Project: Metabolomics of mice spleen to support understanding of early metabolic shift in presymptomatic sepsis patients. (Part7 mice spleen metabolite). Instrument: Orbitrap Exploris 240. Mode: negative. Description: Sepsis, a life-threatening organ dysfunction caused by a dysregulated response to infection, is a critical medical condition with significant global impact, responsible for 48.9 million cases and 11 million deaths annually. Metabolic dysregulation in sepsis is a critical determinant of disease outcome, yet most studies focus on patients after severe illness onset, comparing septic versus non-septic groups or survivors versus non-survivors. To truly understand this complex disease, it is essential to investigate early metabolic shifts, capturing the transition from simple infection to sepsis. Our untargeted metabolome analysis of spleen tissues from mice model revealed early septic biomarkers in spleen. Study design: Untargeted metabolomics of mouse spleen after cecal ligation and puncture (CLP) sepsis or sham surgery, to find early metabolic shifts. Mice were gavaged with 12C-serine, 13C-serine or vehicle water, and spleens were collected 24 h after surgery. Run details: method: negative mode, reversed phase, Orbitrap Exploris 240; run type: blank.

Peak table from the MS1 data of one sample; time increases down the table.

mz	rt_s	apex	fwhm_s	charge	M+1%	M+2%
309.153	515	3.4e4	8	-	-	-
225.905	515	2.9e4	5	-	-	-
339.838	515	2.8e4	13	-	-	-
363.882	515	2.5e4	4	-	-	-
209.834	515	1.0e5	46	-	-	-
223.901	515	9.8e4	17	-	-	-
443.083	515	5.2e4	5	-	-	-
382.131	515	5.1e4	7	-	-	-
372.900	515	4.4e4	15	-	-	-
289.895	515	3.5e4	62	-	-	-
390.872	515	3.4e4	9	-	-	-
426.103	515	3.4e4	9	-	-	-
186.853	515	3.4e4	14	-	-	-
124.891	515	3.1e4	15	-	-	-
182.902	515	2.9e4	9	-	-	-
231.939	515	2.6e4	9	-	-	-
190.888	516	9.5e4	60	-	-	-
219.951	516	7.8e4	7	-	-	-
106.944	516	4.8e4	29	-	-	-
414.851	516	3.1e4	10	-	-	-
166.994	516	3.0e4	18	-	-	-
284.878	516	2.9e4	7	-	-	-
517.779	516	2.7e4	14	-	-	-
261.901	516	2.6e4	11	-	-	-
173.876	516	2.5e4	9	-	-	-
89.941	516	2.4e4	5	-	-	-
210.867	517	5.4e4	49	-	-	-
355.849	517	2.9e4	11	-	-	-
261.881	517	2.7e4	13	-	-	-
123.878	517	8.8e4	50	-	-	-
233.155	517	7.6e4	4	-	-	-
439.889	517	6.0e4	76	-	-	-
505.801	517	4.6e4	32	-	-	-
489.825	517	4.0e4	46	-	-	-
464.803	517	4.0e4	49	-	-	-
468.817	517	3.4e4	11	-	-	-
119.033	517	3.3e4	13	-	-	-
84.991	517	3.1e4	9	-	-	-
318.872	517	2.5e4	5	-	-	-
203.074	517	2.4e4	7	-	-	-
188.888	518	6.7e4	55	-	-	-
508.874	518	4.5e4	60	-	-	-
263.866	518	3.5e4	10	-	-	-
228.897	518	3.1e4	5	-	-	-
262.858	518	3.0e4	5	-	-	-
386.859	518	2.5e4	9	-	-	-
525.771	518	2.4e4	7	-	-	-
247.902	519	8.0e4	48	-	-	-
657.749	519	5.2e4	60	-	-	-
264.889	519	4.0e4	12	-	-	-
604.793	519	4.0e4	46	-	-	-
544.819	519	3.9e4	77	-	-	-
171.879	519	3.7e4	54	-	-	-
519.778	519	2.9e4	10	-	-	-
102.934	519	8.4e4	5	-	-	-
160.977	519	5.0e4	30	-	-	-
165.933	519	4.8e4	55	-	-	-
256.868	519	4.4e4	31	-	-	-
205.883	519	4.3e4	34	-	-	-
463.890	519	3.6e4	4	-	-	-
306.908	519	3.3e4	13	-	-	-
221.842	519	3.0e4	6	-	-	-
146.884	519	2.7e4	6	-	-	-
454.135	519	2.3e4	7	-	-	-
209.923	520	6.9e4	24	-	-	-
339.807	520	5.4e4	54	-	-	-
526.851	520	5.4e4	26	-	-	-
672.780	520	3.8e4	43	-	-	-
678.796	520	3.8e4	11	-	-	-
436.132	520	3.2e4	9	-	-	-
217.872	520	3.1e4	25	-	-	-
135.898	520	3.1e4	8	-	-	-
271.874	520	2.8e4	9	-	-	-
402.851	520	2.8e4	7	-	-	-
193.857	521	6.6e4	49	-	-	-
183.856	521	5.8e4	14	-	-	-
186.888	521	4.1e4	39	-	-	-
793.691	521	3.6e4	9	-	-	-
617.767	521	3.5e4	7	-	-	-
236.879	521	3.1e4	8	-	-	-
330.899	521	3.1e4	9	-	-	-
260.902	521	2.7e4	8	-	-	-
181.907	521	2.6e4	7	-	-	-
385.163	521	2.6e4	9	-	-	-
550.800	521	2.5e4	6	-	-	-
417.891	521	2.3e4	6	-	-	-
220.896	521	9.0e4	52	-	-	-
102.933	521	6.7e4	5	-	-	-
458.161	521	6.6e4	3	-	-	-
172.894	521	5.9e4	38	-	-	-
343.893	521	3.5e4	9	-	-	-
394.817	521	3.4e4	13	-	-	-
816.709	521	2.7e4	5	-	-	-
236.920	521	2.4e4	5	-	-	-
448.132	522	7.1e4	3	-	-	-
206.855	522	5.4e4	61	-	-	-
191.946	522	3.5e4	8	-	-	-
330.827	522	3.2e4	6	-	-	-
187.873	522	2.7e4	9	-	-	-
481.793	522	2.6e4	8	-	-	-
320.833	522	2.6e4	5	-	-	-
230.843	523	9.4e4	51	-	-	-
670.780	523	6.9e4	55	-	-	-
164.895	523	4.5e4	45	-	-	-
178.904	523	3.5e4	15	-	-	-
541.824	523	3.1e4	6	-	-	-
539.825	523	3.0e4	4	-	-	-
594.838	523	3.0e4	5	-	-	-
316.875	523	7.7e4	100	-	-	-
446.906	523	6.5e4	11	-	-	-
586.818	523	5.6e4	25	-	-	-
536.805	523	5.2e4	58	-	-	-
610.810	523	5.2e4	26	-	-	-
283.856	523	4.4e4	40	-	-	-
231.871	523	4.1e4	34	-	-	-
126.874	523	3.8e4	5	-	-	-
744.783	523	3.5e4	4	-	-	-
398.887	523	3.5e4	9	-	-	-
159.008	523	3.4e4	5	-	-	-
251.915	523	3.2e4	3	-	-	-
285.853	523	2.9e4	5	-	-	-
213.873	524	8.1e4	57	-	-	-
275.906	524	7.3e4	65	-	-	-
440.886	524	6.7e4	69	-	-	-
164.836	524	5.4e4	60	-	-	-
308.864	524	4.8e4	18	-	-	-
147.942	524	3.8e4	51	-	-	-
305.860	524	3.7e4	70	-	-	-
302.874	524	3.6e4	24	-	-	-
530.792	524	3.4e4	9	-	-	-
204.974	524	3.3e4	4	-	-	-
417.849	524	2.5e4	5	-	-	-
209.929	524	2.5e4	7	-	-	-
297.827	525	7.6e4	22	-	-	-
592.837	525	6.9e4	57	-	-	-
589.762	525	5.5e4	64	-	-	-
497.849	525	4.9e4	57	-	-	-
171.886	525	4.1e4	52	-	-	-
576.862	525	4.1e4	49	-	-	-
507.875	525	3.6e4	11	-	-	-
209.919	525	3.4e4	4	-	-	-
518.831	525	3.2e4	7	-	-	-
227.901	525	2.6e4	7	-	-	-
174.952	525	2.2e4	5	-	-	-
219.951	525	8.8e4	12	-	-	-
458.862	525	4.7e4	53	-	-	-
324.908	525	3.6e4	5	-	-	-
556.720	525	3.3e4	14	-	-	-
149.004	525	3.1e4	30	-	-	-
134.988	525	2.7e4	5	-	-	-
162.934	525	2.5e4	7	-	-	-
488.808	525	2.5e4	3	-	-	-
476.831	526	5.4e4	74	-	-	-
197.902	526	5.0e4	49	-	-	-
163.978	526	4.9e4	30	-	-	-
127.942	526	4.0e4	3	-	-	-
159.887	526	2.4e4	5	-	-	-
250.884	527	5.3e4	51	-	-	-
257.920	527	4.6e4	59	-	-	-
544.204	527	6.8e4	5	-	-	-
614.187	527	6.1e4	5	-	-	-
402.867	527	4.1e4	63	-	-	-
444.879	527	3.7e4	5	-	-	-
157.931	528	9.6e4	8	-	-	-
187.098	528	9.3e4	4	-	-	-
649.131	528	8.2e4	3	-	-	-
141.936	528	7.3e4	5	-	-	-
203.074	528	6.3e4	7	-	-	-
100.953	528	5.0e4	7	-	-	-
574.226	528	4.6e4	3	-	-	-
357.911	528	3.8e4	3	-	-	-
147.939	528	3.4e4	16	-	-	-
569.306	529	9.4e4	3	-	-	-
683.255	529	8.4e4	5	-	-	-
561.232	529	8.2e4	3	-	-	-
185.947	529	7.9e4	6	-	-	-
647.133	529	7.7e4	5	-	-	-
574.144	529	7.2e4	3	-	-	-
669.162	529	7.1e4	3	-	-	-
656.164	529	7.1e4	3	-	-	-
935.512	529	6.9e4	3	-	-	-
495.266	529	6.5e4	3	-	-	-
530.204	529	6.4e4	3	-	-	-
509.235	529	6.4e4	3	-	-	-
175.942	529	5.9e4	12	-	-	-
231.924	529	5.8e4	6	-	-	-
737.150	529	5.5e4	3	-	-	-
745.226	529	5.4e4	5	-	-	-
629.219	529	5.3e4	3	-	-	-
559.201	529	5.3e4	3	-	-	-
321.872	529	5.0e4	28	-	-	-
340.203	529	4.9e4	7	-	-	-
593.274	529	4.2e4	3	-	-	-
330.886	529	3.5e4	7	-	-	-
154.974	529	3.4e4	10	-	-	-
551.197	529	9.4e4	4	-	-	-
561.175	529	8.9e4	5	1	56	-
755.182	529	8.8e4	4	-	-	-
615.194	529	8.8e4	4	-	-	-
677.238	529	8.5e4	5	-	-	-
217.952	529	8.2e4	7	-	-	-
687.194	529	8.1e4	4	-	-	-
293.178	529	7.6e4	5	-	-	-
152.978	529	7.1e4	6	-	-	-
439.300	529	6.4e4	3	-	-	-
186.934	529	6.2e4	9	-	-	-
537.251	529	5.9e4	3	-	-	-
442.166	529	5.8e4	5	-	-	-
705.166	529	5.5e4	4	-	-	-
633.227	529	5.4e4	4	-	-	-
471.941	529	4.9e4	6	-	-	-
231.939	529	4.8e4	9	-	-	-
84.991	529	4.4e4	6	-	-	-
553.876	529	4.0e4	3	-	-	-
229.937	530	9.0e4	9	-	-	-
300.920	530	8.6e4	8	-	-	-
455.188	530	8.3e4	5	-	-	-
101.981	530	8.2e4	8	-	-	-
102.934	530	8.0e4	8	-	-	-
392.907	530	7.8e4	12	-	-	-
171.947	530	4.5e4	7	-	-	-
627.150	530	4.4e4	3	-	-	-
131.944	530	4.1e4	28	-	-	-
189.940	530	4.0e4	7	-	-	-
297.925	531	5.6e4	3	-	-	-
445.149	531	8.7e4	3	-	-	-
472.109	531	5.9e4	3	-	-	-
438.129	531	4.1e4	4	-	-	-
394.152	532	9.8e4	3	-	-	-
233.890	532	3.1e4	3	-	-	-
204.897	532	3.1e4	6	-	-	-
288.937	533	3.4e4	9	-	-	-
149.004	533	3.0e4	4	-	-	-
136.906	533	2.4e4	5	-	-	-
330.899	533	2.4e4	3	-	-	-
290.890	533	3.8e4	6	-	-	-
407.879	533	2.5e4	5	-	-	-
75.009	534	3.8e4	5	-	-	-
318.798	534	3.6e4	11	-	-	-
166.994	534	2.8e4	5	-	-	-
426.829	534	3.8e4	4	-	-	-
556.816	534	3.5e4	5	-	-	-
342.854	534	3.0e4	7	-	-	-
219.951	535	8.4e4	9	-	-	-
657.749	535	4.5e4	11	-	-	-
236.879	535	3.1e4	5	-	-	-
324.908	535	3.0e4	6	-	-	-
372.901	535	3.0e4	3	-	-	-
236.920	535	3.0e4	5	-	-	-
464.880	535	3.0e4	3	-	-	-
672.780	535	2.8e4	4	-	-	-
344.864	535	2.7e4	12	-	-	-
600.008	536	8.0e4	3	-	-	-
511.963	536	7.4e4	3	-	-	-
200.859	536	6.5e4	5	-	-	-
127.942	536	4.3e4	20	-	-	-
171.947	536	3.4e4	6	-	-	-
256.867	536	3.4e4	24	-	-	-
285.853	536	3.0e4	4	-	-	-
488.778	536	2.3e4	11	-	-	-
530.024	537	9.9e4	3	-	-	-
121.905	537	7.7e4	14	-	-	-
513.960	537	6.6e4	3	-	-	-
343.893	537	4.4e4	18	-	-	-
673.742	537	4.2e4	11	-	-	-
544.818	537	4.0e4	7	-	-	-
83.931	537	3.9e4	5	-	-	-
257.920	537	3.5e4	10	-	-	-
174.952	537	3.3e4	7	-	-	-
165.894	537	3.3e4	5	-	-	-
148.939	537	3.1e4	4	-	-	-
539.826	537	2.7e4	8	-	-	-
231.924	537	2.6e4	7	-	-	-
518.041	537	4.1e4	3	-	-	-
541.824	537	3.9e4	19	-	-	-
517.779	537	3.9e4	12	-	-	-
357.922	537	3.4e4	5	-	-	-
406.862	537	3.1e4	12	-	-	-
305.870	537	3.1e4	9	-	-	-
256.921	537	3.0e4	8	-	-	-
182.902	537	2.7e4	8	-	-	-
464.164	537	2.5e4	7	-	-	-
146.899	537	2.5e4	6	-	-	-
661.062	538	6.9e4	6	-	-	-
515.131	538	6.5e4	6	-	-	-
556.720	538	3.7e4	14	-	-	-
274.960	538	3.4e4	11	-	-	-
583.119	538	3.3e4	3	-	-	-
146.884	538	3.0e4	7	-	-	-
218.952	538	2.9e4	7	-	-	-
284.878	538	2.8e4	5	-	-	-
159.887	538	2.7e4	13	-	-	-
593.074	538	5.9e4	7	-	-	-
192.890	538	4.3e4	11	-	-	-
289.895	538	3.8e4	22	-	-	-
171.886	538	3.7e4	13	-	-	-
263.866	538	3.7e4	12	-	-	-
186.888	538	3.5e4	13	-	-	-
225.905	538	2.6e4	8	-	-	-
603.030	538	2.6e4	3	-	-	-
248.922	538	2.4e4	6	-	-	-
205.014	539	6.9e4	19	-	-	-
216.870	539	3.8e4	21	-	-	-
264.889	539	3.3e4	13	-	-	-
294.880	540	4.0e4	26	-	-	-
320.834	540	3.7e4	8	-	-	-
472.812	540	2.6e4	7	-	-	-
250.884	541	4.8e4	65	-	-	-
474.781	541	4.6e4	103	-	-	-
283.856	541	4.4e4	22	-	-	-
121.923	541	3.8e4	19	-	-	-
171.879	541	3.7e4	11	-	-	-
266.896	541	3.1e4	4	-	-	-
159.009	541	3.0e4	7	-	-	-
227.901	541	2.9e4	9	-	-	-
162.934	541	2.9e4	7	-	-	-
308.864	542	3.5e4	14	-	-	-
483.792	542	3.2e4	7	-	-	-
147.939	542	3.1e4	13	-	-	-
403.849	542	2.8e4	5	-	-	-
407.879	542	3.8e4	8	-	-	-
611.718	542	3.7e4	5	-	-	-
219.950	543	7.0e4	4	-	-	-
358.841	543	3.7e4	26	-	-	-
582.881	543	3.1e4	13	-	-	-
400.069	544	7.5e4	4	-	-	-
421.079	544	5.9e4	3	-	-	-
431.107	544	5.4e4	3	-	-	-
410.098	544	5.0e4	3	-	-	-
209.919	544	4.0e4	8	-	-	-
105.017	544	2.4e4	10	-	-	-
421.188	544	8.2e4	3	-	-	-
438.178	544	6.9e4	3	-	-	-
489.175	544	5.5e4	4	-	-	-
492.166	544	4.9e4	3	-	-	-
219.845	544	4.6e4	26	-	-	-
490.168	544	3.5e4	3	-	-	-
325.907	544	3.1e4	8	-	-	-
466.795	544	3.0e4	3	-	-	-
482.138	545	9.7e4	5	-	-	-
417.207	545	6.5e4	5	-	-	-
383.221	545	6.4e4	4	-	-	-
550.126	545	6.4e4	4	-	-	-
434.137	545	5.3e4	3	-	-	-
480.140	545	4.9e4	5	-	-	-
463.890	545	4.4e4	5	-	-	-
592.091	545	4.2e4	3	-	-	-
582.136	545	4.2e4	3	-	-	-
510.083	545	4.0e4	4	-	-	-
248.922	545	3.9e4	9	-	-	-
186.114	545	3.4e4	22	-	-	-
463.151	545	3.3e4	3	-	-	-
342.854	545	3.3e4	4	-	-	-
119.033	545	3.2e4	6	-	-	-
738.022	546	7.9e4	3	-	-	-
455.188	546	6.7e4	9	-	-	-
444.166	546	6.2e4	3	-	-	-
498.104	546	4.6e4	10	-	-	-
398.887	546	3.2e4	18	-	-	-
176.949	546	3.0e4	4	-	-	-
126.905	546	2.9e4	7	-	-	-
285.940	546	2.7e4	5	-	-	-
367.906	546	9.6e4	32	-	-	-
241.914	546	8.2e4	5	-	-	-
183.856	546	6.0e4	24	-	-	-
402.867	546	5.0e4	141	-	-	-
83.931	546	4.5e4	4	-	-	-
380.922	546	4.2e4	45	-	-	-
346.864	546	3.5e4	28	-	-	-
130.984	546	3.2e4	16	-	-	-
114.949	546	3.2e4	4	-	-	-
189.940	546	3.0e4	24	-	-	-
284.878	546	2.7e4	7	-	-	-
624.708	547	5.5e4	28	-	-	-
464.803	547	3.9e4	35	-	-	-
231.871	547	3.9e4	37	-	-	-
223.951	547	3.5e4	14	-	-	-
384.874	547	3.4e4	23	-	-	-
538.802	547	2.9e4	12	-	-	-
793.690	547	2.9e4	10	-	-	-
178.904	548	4.0e4	23	-	-	-
162.934	548	3.9e4	10	-	-	-
483.792	548	3.5e4	7	-	-	-
187.842	548	2.6e4	5	-	-	-
218.952	548	2.3e4	3	-	-	-
532.220	548	8.8e4	4	-	-	-
610.810	548	5.3e4	53	-	-	-
522.194	548	5.1e4	7	-	-	-
87.925	548	3.7e4	17	-	-	-
451.808	548	3.2e4	11	-	-	-
488.808	548	2.6e4	7	-	-	-
542.249	549	8.4e4	3	-	-	-
476.830	549	5.9e4	22	-	-	-
690.749	549	3.4e4	8	-	-	-
594.838	549	3.2e4	4	-	-	-
233.890	549	3.0e4	3	-	-	-
414.851	549	2.7e4	6	-	-	-
602.765	549	2.3e4	9	-	-	-
195.874	550	8.8e4	75	-	-	-
102.934	550	8.2e4	8	-	-	-
